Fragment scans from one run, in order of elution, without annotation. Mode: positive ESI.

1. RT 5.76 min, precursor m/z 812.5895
m/z 754.5402 intensiteit 100
m/z 184.0748 intensiteit 14

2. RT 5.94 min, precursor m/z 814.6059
m/z 756.5552 intensiteit 100
m/z 814.5986 intensiteit 22
m/z 184.0725 intensiteit 12

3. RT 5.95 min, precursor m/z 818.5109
m/z 818.5056 intensiteit 100
m/z 759.4386 intensiteit 26
m/z 760.5729 intensiteit 21
m/z 703.5751 intensiteit 14
m/z 219.1724 intensiteit 12
m/z 633.3521 intensiteit 11
m/z 689.3941 intensiteit 7
m/z 471.2313 intensiteit 7
m/z 184.0681 intensiteit 6
m/z 756.5371 intensiteit 4
m/z 745.4584 intensiteit 4
m/z 220.1703 intensiteit 4
m/z 703.5566 intensiteit 3
m/z 220.1819 intensiteit 3
m/z 759.5680 intensiteit 3
m/z 635.4367 intensiteit 3
m/z 346.1723 intensiteit 3
m/z 632.3223 intensiteit 2
m/z 184.0764 intensiteit 2
m/z 470.2194 intensiteit 2
m/z 162.9565 intensiteit 1
m/z 526.3058 intensiteit 1
m/z 688.4186 intensiteit 1

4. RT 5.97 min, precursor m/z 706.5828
m/z 706.5844 intensiteit 100
m/z 184.0727 intensiteit 27
m/z 185.0758 intensiteit 11
m/z 186.0770 intensiteit 9
m/z 187.0785 intensiteit 1
m/z 688.5762 intensiteit 1

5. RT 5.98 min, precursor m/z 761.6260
m/z 703.5745 intensiteit 100
m/z 184.0729 intensiteit 27
m/z 761.6257 intensiteit 12

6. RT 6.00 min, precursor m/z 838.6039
m/z 780.5544 intensiteit 100
m/z 838.6085 intensiteit 17
m/z 184.0731 intensiteit 11

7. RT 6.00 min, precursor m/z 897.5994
m/z 703.5754 intensiteit 100
m/z 897.6016 intensiteit 20
m/z 184.0732 intensiteit 18

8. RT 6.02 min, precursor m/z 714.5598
m/z 703.5727 intensiteit 100
m/z 573.4889 intensiteit 48
m/z 666.4827 intensiteit 42
m/z 184.0737 intensiteit 37
m/z 542.4943 intensiteit 25

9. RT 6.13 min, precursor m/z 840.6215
m/z 782.5683 intensiteit 100
m/z 840.6190 intensiteit 24
m/z 184.0728 intensiteit 11

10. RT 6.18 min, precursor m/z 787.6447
m/z 729.5892 intensiteit 100
m/z 184.0731 intensiteit 32
m/z 727.5706 intensiteit 10

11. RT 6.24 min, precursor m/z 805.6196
m/z 805.6177 intensiteit 100
m/z 184.0726 intensiteit 30
m/z 622.4854 intensiteit 3
m/z 782.5641 intensiteit 3
m/z 746.4804 intensiteit 3
m/z 769.4713 intensiteit 1
m/z 785.5845 intensiteit 1

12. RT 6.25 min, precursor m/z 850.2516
m/z 850.2444 intensiteit 100
m/z 355.0711 intensiteit 41
m/z 371.1001 intensiteit 30
m/z 445.1180 intensiteit 19
m/z 429.0866 intensiteit 18
m/z 815.2157 intensiteit 16
m/z 341.0165 intensiteit 9
m/z 281.0502 intensiteit 8
m/z 503.1096 intensiteit 7
m/z 297.0836 intensiteit 4
m/z 223.0627 intensiteit 4
m/z 266.9995 intensiteit 3
m/z 519.1367 intensiteit 3
m/z 577.1171 intensiteit 3
m/z 415.0345 intensiteit 3
m/z 359.0294 intensiteit 3
m/z 324.9843 intensiteit 1
m/z 221.0847 intensiteit 1
m/z 299.0571 intensiteit 1

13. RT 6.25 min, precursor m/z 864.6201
m/z 806.5684 intensiteit 100
m/z 864.6221 intensiteit 13
m/z 184.0733 intensiteit 10

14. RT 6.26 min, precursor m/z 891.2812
m/z 891.2792 intensiteit 100
m/z 806.5656 intensiteit 30
m/z 833.5829 intensiteit 24
m/z 832.5795 intensiteit 23
m/z 184.0742 intensiteit 14
m/z 832.6268 intensiteit 5
m/z 59.0639 intensiteit 5
m/z 831.5020 intensiteit 3
m/z 828.5376 intensiteit 2
m/z 614.5568 intensiteit 1

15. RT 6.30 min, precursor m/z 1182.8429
m/z 782.5652 intensiteit 100
m/z 783.5676 intensiteit 96
m/z 717.5929 intensiteit 76
m/z 784.5799 intensiteit 32
m/z 718.5867 intensiteit 20
m/z 807.5740 intensiteit 18
m/z 806.5740 intensiteit 18
m/z 184.0737 intensiteit 16
m/z 766.5746 intensiteit 13
m/z 758.5662 intensiteit 12
m/z 764.5475 intensiteit 11
m/z 767.5638 intensiteit 11
m/z 742.5688 intensiteit 11
m/z 765.5583 intensiteit 10
m/z 806.5440 intensiteit 8
m/z 766.5437 intensiteit 8
m/z 719.6113 intensiteit 6
m/z 719.5853 intensiteit 4
m/z 808.5760 intensiteit 4
m/z 766.6102 intensiteit 4
m/z 743.5762 intensiteit 3
m/z 740.5198 intensiteit 3

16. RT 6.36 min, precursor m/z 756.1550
m/z 184.0726 intensiteit 100
m/z 734.5637 intensiteit 6
m/z 185.0753 intensiteit 4
m/z 125.0012 intensiteit 3

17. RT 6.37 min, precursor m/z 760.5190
m/z 184.0727 intensiteit 100
m/z 185.0759 intensiteit 53
m/z 186.0775 intensiteit 23
m/z 758.1250 intensiteit 9
m/z 124.9994 intensiteit 4

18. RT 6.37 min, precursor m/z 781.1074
m/z 760.5759 intensiteit 100
m/z 184.0734 intensiteit 94
m/z 759.5693 intensiteit 86
m/z 761.5802 intensiteit 64
m/z 721.4745 intensiteit 45
m/z 758.5709 intensiteit 43
m/z 597.4857 intensiteit 42
m/z 762.5912 intensiteit 15
m/z 185.0761 intensiteit 14
m/z 598.4835 intensiteit 11
m/z 575.5005 intensiteit 8
m/z 623.4942 intensiteit 7
m/z 146.9819 intensiteit 7
m/z 186.0775 intensiteit 5
m/z 575.4819 intensiteit 5
m/z 722.5013 intensiteit 5
m/z 722.4709 intensiteit 4

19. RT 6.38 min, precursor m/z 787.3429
m/z 184.0728 intensiteit 100
m/z 185.0737 intensiteit 57
m/z 758.5741 intensiteit 56
m/z 186.0766 intensiteit 45
m/z 782.5646 intensiteit 27
m/z 782.6058 intensiteit 16
m/z 782.5426 intensiteit 14
m/z 187.0785 intensiteit 9
m/z 758.5438 intensiteit 7
m/z 188.0856 intensiteit 7

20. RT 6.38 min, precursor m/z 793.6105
m/z 184.0722 intensiteit 100
m/z 782.5710 intensiteit 78
m/z 760.5866 intensiteit 34
m/z 758.5668 intensiteit 25
m/z 784.5631 intensiteit 23
m/z 759.5562 intensiteit 20
m/z 785.5662 intensiteit 18
m/z 759.5831 intensiteit 16
m/z 745.4804 intensiteit 15
m/z 780.5606 intensiteit 13
m/z 185.0759 intensiteit 12
m/z 780.5407 intensiteit 11
m/z 621.4767 intensiteit 9
m/z 786.5854 intensiteit 8
m/z 785.5988 intensiteit 8
m/z 761.5606 intensiteit 7
m/z 761.5970 intensiteit 7
m/z 478.3347 intensiteit 7
m/z 783.5700 intensiteit 7
m/z 651.5443 intensiteit 6
m/z 652.5308 intensiteit 6
m/z 785.5852 intensiteit 5
m/z 787.5890 intensiteit 5
m/z 124.9980 intensiteit 4
m/z 783.5843 intensiteit 3

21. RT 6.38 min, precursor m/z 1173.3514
m/z 782.5648 intensiteit 100
m/z 758.5658 intensiteit 33
m/z 806.5689 intensiteit 32
m/z 1173.3463 intensiteit 12
m/z 184.0730 intensiteit 8
m/z 805.5435 intensiteit 7
m/z 783.5616 intensiteit 6
m/z 804.5496 intensiteit 6
m/z 780.5434 intensiteit 5
m/z 759.5623 intensiteit 5
m/z 807.5644 intensiteit 5
m/z 781.5464 intensiteit 3

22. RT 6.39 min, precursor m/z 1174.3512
m/z 782.5663 intensiteit 100
m/z 783.5715 intensiteit 69
m/z 758.5676 intensiteit 67
m/z 808.5837 intensiteit 39
m/z 759.5736 intensiteit 23
m/z 806.5667 intensiteit 23
m/z 807.5720 intensiteit 20
m/z 784.5775 intensiteit 18
m/z 184.0727 intensiteit 13
m/z 832.5779 intensiteit 11
m/z 1174.3376 intensiteit 5
m/z 760.5794 intensiteit 5
m/z 782.6227 intensiteit 4

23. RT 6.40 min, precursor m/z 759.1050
m/z 184.0727 intensiteit 100
m/z 125.0000 intensiteit 9
m/z 185.0751 intensiteit 7
m/z 756.1312 intensiteit 5
m/z 86.0977 intensiteit 4

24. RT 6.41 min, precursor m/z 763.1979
m/z 184.0727 intensiteit 100
m/z 185.0754 intensiteit 55
m/z 186.0778 intensiteit 53
m/z 187.0780 intensiteit 14
m/z 758.5937 intensiteit 4
m/z 124.9967 intensiteit 4

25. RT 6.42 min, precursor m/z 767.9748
m/z 759.5717 intensiteit 100
m/z 758.5685 intensiteit 89
m/z 184.0733 intensiteit 31
m/z 760.5745 intensiteit 24
m/z 579.5340 intensiteit 3
m/z 185.0756 intensiteit 3

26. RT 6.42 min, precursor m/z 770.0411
m/z 580.5359 intensiteit 100
m/z 758.5687 intensiteit 61
m/z 759.5722 intensiteit 46
m/z 184.0724 intensiteit 29
m/z 721.4786 intensiteit 12
m/z 579.5308 intensiteit 11
m/z 597.4813 intensiteit 9
m/z 581.5441 intensiteit 7
m/z 761.5755 intensiteit 6
m/z 760.5688 intensiteit 5
m/z 722.4767 intensiteit 5
m/z 598.4893 intensiteit 5
m/z 575.4994 intensiteit 4

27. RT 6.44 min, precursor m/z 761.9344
m/z 184.0733 intensiteit 100
m/z 185.0762 intensiteit 41
m/z 186.0777 intensiteit 30
m/z 759.1350 intensiteit 4
m/z 187.0802 intensiteit 4

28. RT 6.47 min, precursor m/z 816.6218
m/z 758.5682 intensiteit 100
m/z 816.6166 intensiteit 18
m/z 184.0730 intensiteit 15

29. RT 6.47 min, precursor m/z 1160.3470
m/z 758.5641 intensiteit 100
m/z 780.5510 intensiteit 98
m/z 1160.3348 intensiteit 71
m/z 782.5667 intensiteit 51
m/z 804.5494 intensiteit 50
m/z 759.5732 intensiteit 14
m/z 184.0730 intensiteit 13
m/z 781.5521 intensiteit 13
m/z 721.4771 intensiteit 11
m/z 745.4725 intensiteit 7
m/z 770.5810 intensiteit 6
m/z 809.5793 intensiteit 6
m/z 783.5668 intensiteit 5
m/z 718.6054 intensiteit 5
m/z 597.4824 intensiteit 5
m/z 769.5768 intensiteit 4
m/z 784.5723 intensiteit 4
m/z 743.6114 intensiteit 4
m/z 717.5824 intensiteit 4
m/z 805.5370 intensiteit 3

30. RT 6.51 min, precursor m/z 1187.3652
m/z 808.5815 intensiteit 100
m/z 784.5833 intensiteit 52
m/z 782.5686 intensiteit 46
m/z 758.5676 intensiteit 43
m/z 1187.3499 intensiteit 17
m/z 809.5864 intensiteit 15
m/z 806.5701 intensiteit 15
m/z 783.5714 intensiteit 15
m/z 832.5831 intensiteit 13
m/z 184.0730 intensiteit 12
m/z 785.5839 intensiteit 11
m/z 759.5709 intensiteit 11
m/z 807.5659 intensiteit 9
m/z 830.5667 intensiteit 5
m/z 781.5560 intensiteit 5
m/z 780.5497 intensiteit 4
m/z 831.5679 intensiteit 3
m/z 760.5657 intensiteit 3

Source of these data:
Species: Homo sapiens
Study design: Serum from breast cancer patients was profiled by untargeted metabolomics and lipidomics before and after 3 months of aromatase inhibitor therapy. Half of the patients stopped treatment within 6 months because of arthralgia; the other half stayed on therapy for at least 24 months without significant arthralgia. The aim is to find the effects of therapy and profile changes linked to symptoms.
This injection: treatment: before aromatase inhibitor therapy; clinical group: no significant arthralgia, stayed on therapy; material: serum; time: baseline; method: positive mode
Dataset: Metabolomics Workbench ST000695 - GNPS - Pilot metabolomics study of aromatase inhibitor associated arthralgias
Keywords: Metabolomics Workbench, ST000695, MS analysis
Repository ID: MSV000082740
